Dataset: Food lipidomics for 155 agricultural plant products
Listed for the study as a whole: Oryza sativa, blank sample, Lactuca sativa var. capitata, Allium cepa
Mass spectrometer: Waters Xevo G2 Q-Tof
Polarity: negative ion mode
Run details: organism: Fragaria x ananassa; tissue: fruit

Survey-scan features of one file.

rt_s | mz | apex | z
612 | 106.040 | 2.3e2 | -
612 | 293.168 | 1.9e2 | -
613 | 320.719 | 4.5e2 | -
613 | 669.440 | 2.5e2 | -
613 | 182.840 | 1.6e2 | -
613 | 322.713 | 4.6e2 | -
613 | 671.469 | 1.2e2 | -
614 | 121.027 | 1.4e2 | -
614 | 696.471 | 8.6e1 | -
614 | 197.806 | 3.3e2 | -
614 | 697.474 | 4.6e2 | -
614 | 119.945 | 1.4e2 | -
614 | 299.205 | 4.8e2 | -
614 | 319.220 | 1.4e2 | -
615 | 144.881 | 4.6e2 | -
615 | 124.052 | 2.7e2 | -
615 | 226.899 | 2.6e2 | -
615 | 115.002 | 1.8e2 | -
615 | 695.463 | 4.7e2 | -
615 | 146.877 | 2.0e2 | -
615 | 109.042 | 2.5e2 | -
615 | 115.921 | 1.1e2 | -
616 | 257.820 | 9.9e1 | -
616 | 148.048 | 2.0e2 | -
616 | 180.855 | 3.2e2 | -
616 | 221.846 | 4.4e2 | -
616 | 197.805 | 3.9e2 | -
616 | 123.056 | 2.5e2 | -
616 | 121.029 | 9.2e1 | -
616 | 157.930 | 8.9e1 | -
617 | 324.713 | 2.0e2 | -
617 | 318.720 | 1.5e2 | -
617 | 101.931 | 1.6e2 | -
617 | 142.881 | 3.3e2 | -
617 | 187.939 | 2.0e2 | -
617 | 106.042 | 1.8e2 | -
617 | 180.861 | 1.6e2 | -
618 | 243.899 | 2.1e2 | -
618 | 102.929 | 2.8e2 | -
618 | 133.013 | 4.9e2 | -
618 | 124.053 | 2.4e2 | -
618 | 177.855 | 1.2e2 | -
618 | 146.881 | 9.5e1 | -
618 | 138.023 | 2.7e2 | -
618 | 123.054 | 2.3e2 | -
618 | 195.810 | 2.1e2 | -
618 | 139.004 | 1.3e2 | -
619 | 159.979 | 1.0e2 | -
619 | 197.810 | 4.2e2 | -
619 | 219.849 | 4.0e2 | -
619 | 137.008 | 2.1e2 | -
619 | 322.707 | 1.8e2 | -
619 | 231.934 | 2.5e2 | -
619 | 756.450 | 1.2e2 | -
620 | 221.843 | 2.2e2 | -
620 | 144.882 | 4.4e2 | -
620 | 319.225 | 3.0e2 | -
620 | 110.035 | 1.3e2 | -
620 | 121.040 | 1.4e2 | -
621 | 197.808 | 3.2e2 | -
621 | 485.289 | 9.8e1 | -
621 | 257.818 | 1.3e2 | -
621 | 146.967 | 3.8e2 | -
621 | 130.038 | 1.5e2 | -
622 | 139.006 | 2.3e2 | -
622 | 101.934 | 1.4e2 | -
622 | 182.833 | 1.0e2 | -
622 | 695.465 | 3.1e2 | -
622 | 255.821 | 2.2e2 | -
623 | 137.036 | 1.6e2 | -
623 | 148.055 | 1.2e2 | -
623 | 243.903 | 1.5e2 | -
623 | 187.940 | 2.5e2 | -
623 | 115.003 | 2.1e2 | -
623 | 286.760 | 1.6e2 | -
624 | 115.007 | 1.2e2 | -
624 | 322.715 | 4.8e2 | -
624 | 320.726 | 1.7e2 | -
624 | 116.926 | 1.0e2 | -
625 | 182.837 | 2.1e2 | -
625 | 697.482 | 1.2e2 | -
625 | 162.895 | 1.2e2 | -
625 | 146.880 | 1.8e2 | -
626 | 671.474 | 2.2e2 | -
626 | 106.041 | 2.0e2 | -
626 | 101.933 | 1.9e2 | -
626 | 210.846 | 1.2e2 | -
626 | 115.000 | 1.9e2 | -
626 | 160.841 | 1.6e2 | -
626 | 107.025 | 1.5e2 | -
626 | 130.043 | 9.2e1 | -
626 | 187.939 | 2.1e2 | -
627 | 146.964 | 4.7e2 | -
627 | 485.280 | 1.4e2 | -
627 | 195.807 | 2.3e2 | -
627 | 123.056 | 1.4e2 | -
627 | 199.802 | 1.0e2 | -
627 | 144.881 | 2.3e2 | -
627 | 139.002 | 2.0e2 | -
627 | 159.977 | 2.0e2 | -
627 | 669.448 | 1.9e2 | -
628 | 693.447 | 1.8e2 | -
628 | 136.052 | 1.2e2 | -
628 | 157.051 | 1.0e2 | -
629 | 255.823 | 1.5e2 | -
629 | 187.942 | 1.4e2 | -
629 | 139.008 | 1.1e2 | -
629 | 485.294 | 1.0e2 | -
629 | 344.188 | 2.4e2 | -
630 | 299.201 | 4.6e2 | -
630 | 156.897 | 1.8e2 | -
630 | 201.957 | 1.5e2 | -
630 | 195.808 | 3.2e2 | -
630 | 101.936 | 2.5e2 | -
630 | 324.711 | 2.4e2 | -
631 | 144.885 | 4.8e2 | -
631 | 182.865 | 1.7e2 | -
631 | 115.010 | 1.3e2 | -
631 | 134.037 | 2.3e2 | -
631 | 138.020 | 1.5e2 | -
631 | 121.947 | 9.4e1 | -
632 | 695.471 | 2.0e2 | -
632 | 255.825 | 1.7e2 | -
632 | 231.936 | 1.4e2 | -
632 | 144.925 | 3.0e2 | -
632 | 219.845 | 2.9e2 | -
632 | 320.722 | 3.6e2 | -
633 | 221.844 | 2.5e2 | -
633 | 121.040 | 1.9e2 | -
634 | 146.967 | 4.5e2 | -
634 | 485.277 | 4.1e2 | -
634 | 139.008 | 2.7e2 | -
634 | 219.850 | 2.7e2 | -
634 | 197.814 | 2.6e2 | -
634 | 157.931 | 2.4e2 | -
635 | 322.714 | 4.4e2 | -
635 | 697.481 | 2.0e2 | -
635 | 671.465 | 1.8e2 | -
635 | 120.056 | 1.3e2 | -
635 | 243.906 | 1.1e2 | -
635 | 162.893 | 1.7e2 | -
635 | 221.844 | 3.9e2 | -
635 | 142.883 | 2.1e2 | -
635 | 315.195 | 9.4e1 | -
636 | 322.709 | 1.6e2 | -
636 | 133.013 | 3.0e2 | -
637 | 159.977 | 1.5e2 | -
637 | 255.824 | 2.3e2 | -
637 | 226.901 | 1.0e2 | -
637 | 148.051 | 9.9e1 | -
637 | 141.019 | 1.9e2 | -
637 | 187.941 | 1.5e2 | -
637 | 106.044 | 2.7e2 | -
638 | 139.008 | 1.7e2 | -
638 | 156.897 | 1.4e2 | -
638 | 146.967 | 4.1e2 | -
638 | 485.283 | 2.0e2 | -
638 | 300.204 | 1.6e2 | -
638 | 344.194 | 1.2e2 | -
638 | 201.957 | 9.5e1 | -
638 | 115.923 | 8.7e1 | -
638 | 134.038 | 2.4e2 | -
639 | 195.811 | 2.5e2 | -
639 | 669.448 | 1.5e2 | -
639 | 199.810 | 1.3e2 | -
639 | 121.036 | 1.1e2 | -
639 | 142.885 | 4.1e2 | -
639 | 756.429 | 2.1e2 | -
639 | 695.465 | 2.6e2 | -
639 | 109.042 | 4.7e2 | -
639 | 197.810 | 4.1e2 | -
639 | 693.437 | 1.2e2 | -
640 | 320.720 | 3.9e2 | -
640 | 115.009 | 1.1e2 | -
640 | 219.843 | 2.4e2 | -
640 | 137.026 | 2.1e2 | -
640 | 157.934 | 1.4e2 | -
640 | 130.996 | 1.3e2 | -
640 | 199.806 | 1.6e2 | -
641 | 133.016 | 2.9e2 | -
641 | 146.973 | 2.4e2 | -
641 | 318.714 | 2.1e2 | -
641 | 173.047 | 4.8e2 | -
641 | 182.839 | 1.6e2 | -
641 | 324.705 | 1.6e2 | -
641 | 195.815 | 2.4e2 | -
641 | 221.843 | 2.1e2 | -
642 | 243.954 | 9.0e1 | -
642 | 159.981 | 1.8e2 | -
642 | 127.055 | 1.6e2 | -
642 | 136.052 | 1.2e2 | -
642 | 695.467 | 2.9e2 | -
642 | 485.292 | 1.1e2 | -
643 | 144.884 | 3.2e2 | -
643 | 197.810 | 2.4e2 | -
643 | 138.021 | 9.4e1 | -
643 | 322.719 | 3.2e2 | -
643 | 243.898 | 2.1e2 | -
644 | 485.276 | 2.0e2 | -
644 | 121.038 | 1.5e2 | -
